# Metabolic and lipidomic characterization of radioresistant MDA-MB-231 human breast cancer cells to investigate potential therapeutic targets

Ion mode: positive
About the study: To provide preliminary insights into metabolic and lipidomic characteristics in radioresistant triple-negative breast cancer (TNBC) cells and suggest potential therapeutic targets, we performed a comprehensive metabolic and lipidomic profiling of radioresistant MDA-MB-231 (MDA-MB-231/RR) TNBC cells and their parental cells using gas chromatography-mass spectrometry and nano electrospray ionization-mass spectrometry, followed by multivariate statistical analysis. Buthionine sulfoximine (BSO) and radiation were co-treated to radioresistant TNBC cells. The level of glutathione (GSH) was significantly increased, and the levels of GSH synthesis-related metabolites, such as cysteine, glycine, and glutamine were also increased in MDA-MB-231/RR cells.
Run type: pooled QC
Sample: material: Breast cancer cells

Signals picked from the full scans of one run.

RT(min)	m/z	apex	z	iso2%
0.28	708.0	2.7e4	-	-
0.28	806.3	1.9e4	-	-
0.28	824.1	1.9e4	-	-
0.28	639.3	1.9e4	-	-
0.28	1168.5	2.2e4	-	-
0.28	615.5	2.0e4	-	-
0.28	796.6	1.9e4	-	-
0.28	1168.8	1.9e4	-	-
0.28	642.1	1.8e4	-	-
0.28	616.5	1.8e4	-	-
0.28	537.2	1.8e4	-	-
0.28	769.6	1.7e4	-	-
0.28	774.6	2.9e4	-	-
0.28	580.1	2.0e4	-	-
0.28	590.4	2.0e4	-	-
0.28	563.9	1.8e4	-	-
0.28	812.8	1.8e4	-	-
0.28	626.4	1.8e4	-	-
0.28	835.6	1.7e4	-	-
0.28	800.0	2.6e4	-	-
0.28	627.6	2.0e4	-	-
0.28	809.2	2.0e4	-	-
0.28	1039.7	1.9e4	-	-
0.28	614.2	1.9e4	-	-
0.28	565.1	1.9e4	-	-
0.29	577.0	3.0e4	-	-
0.29	895.6	2.9e4	-	-
0.29	895.7	2.9e4	-	-
0.29	596.1	2.1e4	-	-
0.29	833.9	2.1e4	-	-
0.29	730.6	2.0e4	-	-
0.29	551.0	1.7e4	-	-
0.29	532.3	3.4e4	-	-
0.29	721.4	2.5e4	-	-
0.29	985.5	2.1e4	-	-
0.29	813.5	1.9e4	-	-
0.29	1042.1	1.8e4	-	-
0.29	1037.3	3.3e4	-	-
0.29	782.6	3.2e4	-	-
0.29	774.6	2.5e4	-	-
0.29	842.8	2.2e4	-	-
0.29	897.5	2.0e4	-	-
0.29	748.7	1.8e4	-	-
0.29	804.7	3.4e4	-	-
0.29	577.9	2.9e4	-	-
0.29	799.6	2.7e4	-	-
0.29	823.2	2.4e4	-	-
0.29	796.3	2.4e4	-	-
0.29	780.3	1.8e4	-	-
0.29	830.5	1.7e4	-	-
0.29	732.1	3.2e4	1	-
0.29	812.5	2.7e4	-	-
0.29	593.6	2.4e4	-	-
0.29	772.4	2.3e4	-	-
0.29	628.9	1.9e4	-	-
0.29	763.3	1.8e4	-	-
0.29	690.6	1.7e4	-	-
0.30	1036.2	2.7e4	-	-
0.30	623.0	2.4e4	-	-
0.30	630.8	2.2e4	-	-
0.30	794.7	2.2e4	-	-
0.30	835.1	2.0e4	-	-
0.30	704.5	2.1e4	-	-
0.30	614.8	2.1e4	-	-
0.30	783.6	2.0e4	-	-
0.30	1169.5	1.7e4	-	-
0.30	718.5	2.5e4	-	-
0.30	626.6	2.2e4	-	-
0.30	772.7	2.2e4	-	-
0.30	774.2	2.0e4	-	-
0.30	599.4	1.7e4	-	-
0.30	895.9	3.4e4	-	-
0.30	1014.5	2.5e4	-	-
0.30	624.8	2.3e4	-	-
0.30	1070.5	2.1e4	-	-
0.30	836.2	1.9e4	-	-
0.30	686.9	1.9e4	-	-
0.30	580.8	1.8e4	-	-
0.30	744.5	1.8e4	-	-
0.30	1069.4	1.7e4	-	-
0.30	768.3	2.3e4	-	-
0.30	747.5	2.1e4	-	-
0.30	811.6	2.0e4	-	-
0.30	986.7	2.0e4	-	-
0.30	1032.9	1.9e4	-	-
0.31	768.5	3.3e4	-	-
0.31	821.4	2.7e4	-	-
0.31	614.8	2.6e4	-	-
0.31	808.6	2.6e4	-	-
0.31	775.5	2.4e4	-	-
0.31	606.6	2.3e4	-	-
0.31	676.3	1.7e4	-	-
0.31	784.5	3.5e4	-	-
0.31	896.5	2.2e4	-	-
0.31	808.2	2.1e4	-	-
0.31	791.4	1.9e4	-	-
0.31	816.8	3.5e4	-	-
0.31	805.1	3.3e4	-	-
0.31	508.6	3.3e4	-	-
0.31	752.4	2.6e4	-	-
0.31	834.4	2.1e4	-	-
0.31	795.3	1.9e4	-	-
0.31	1037.7	1.8e4	-	-
0.31	824.2	2.3e4	-	-
0.31	617.1	2.0e4	-	-
0.31	598.9	1.8e4	-	-
0.31	704.8	1.8e4	-	-
0.31	1168.2	1.7e4	-	-
0.31	839.8	2.9e4	1	-
0.31	792.4	2.1e4	-	-
0.31	825.3	2.0e4	-	-
0.31	671.1	2.0e4	-	-
0.31	643.1	1.8e4	-	-
0.32	759.3	3.2e4	-	-
0.32	822.6	2.7e4	-	-
0.32	608.2	2.4e4	-	-
0.32	562.5	2.3e4	-	-
0.32	576.1	2.2e4	-	-
0.32	630.9	1.8e4	-	-
0.32	592.7	2.9e4	-	-
0.32	746.8	2.8e4	1	-
0.32	762.8	2.7e4	-	-
0.32	832.6	2.6e4	-	-
0.32	810.5	2.6e4	-	-
0.32	1072.3	1.7e4	-	-
0.32	828.6	1.7e4	-	-
0.32	759.8	3.3e4	-	-
0.32	772.6	2.3e4	-	-
0.32	626.3	2.2e4	-	-
0.32	834.1	1.9e4	-	-
0.32	578.4	3.3e4	-	-
0.32	799.6	2.4e4	-	-
0.32	782.8	2.6e4	-	-
0.32	780.6	2.1e4	-	-
0.32	718.9	1.8e4	-	-
0.32	580.3	1.7e4	-	-
0.33	576.4	2.4e4	-	-
0.33	522.6	2.2e4	-	-
0.33	747.4	2.0e4	-	-
0.33	596.2	2.0e4	-	-
0.33	633.1	1.8e4	-	-
0.33	793.4	1.7e4	-	-
0.33	775.0	3.0e4	-	-
0.33	642.0	2.0e4	-	-
0.33	613.0	2.5e4	-	-
0.33	783.7	2.4e4	-	-
0.33	622.9	1.9e4	-	-
0.33	827.6	1.9e4	-	-
0.33	733.7	2.9e4	-	-
0.33	704.4	2.5e4	-	-
0.33	762.5	2.5e4	-	-
0.33	985.3	2.5e4	-	-
0.33	1039.7	2.0e4	-	-
0.33	598.3	2.0e4	-	-
0.33	641.3	1.9e4	-	-
0.33	704.9	1.8e4	-	-
0.34	577.9	3.5e4	-	-
0.34	607.8	2.5e4	-	-
0.34	810.6	2.4e4	-	-
0.34	1034.5	2.0e4	-	-
0.34	734.1	1.7e4	-	-
0.34	825.9	1.7e4	-	-
0.34	624.0	1.7e4	-	-
0.34	773.2	1.7e4	-	-
0.34	576.5	3.4e4	-	-
0.34	826.2	2.6e4	-	-
0.34	748.5	2.4e4	-	-
0.34	809.4	2.1e4	-	-
0.34	746.5	3.6e4	-	-
0.34	609.1	3.2e4	-	-
0.34	508.7	3.2e4	-	-
0.34	799.8	3.0e4	-	-
0.34	594.5	3.0e4	-	-
0.34	775.9	2.5e4	1	-
0.34	523.3	2.4e4	-	-
0.34	823.8	2.3e4	-	-
0.34	1169.2	1.8e4	-	-
0.34	792.8	1.7e4	1	-
0.34	834.7	2.1e4	-	-
0.34	580.0	1.9e4	-	-
0.34	826.7	1.9e4	-	-
0.34	825.0	2.9e4	-	-
0.34	704.6	2.6e4	-	-
0.34	752.5	2.5e4	-	-
0.34	504.6	2.4e4	-	-
0.35	593.1	3.7e4	-	-
0.35	774.5	2.7e4	-	-
0.35	805.4	2.6e4	-	-
0.35	823.0	2.5e4	-	-
0.35	685.1	2.4e4	-	-
0.35	1061.5	2.1e4	-	-
0.35	776.7	2.0e4	-	-
0.35	600.6	1.8e4	-	-
0.35	813.5	3.1e4	-	-
0.35	822.2	2.2e4	-	-
0.35	575.7	2.1e4	-	-
0.35	687.4	1.9e4	-	-
0.35	792.5	1.9e4	1	-
0.35	943.9	1.8e4	1	-
0.35	676.2	1.8e4	-	-
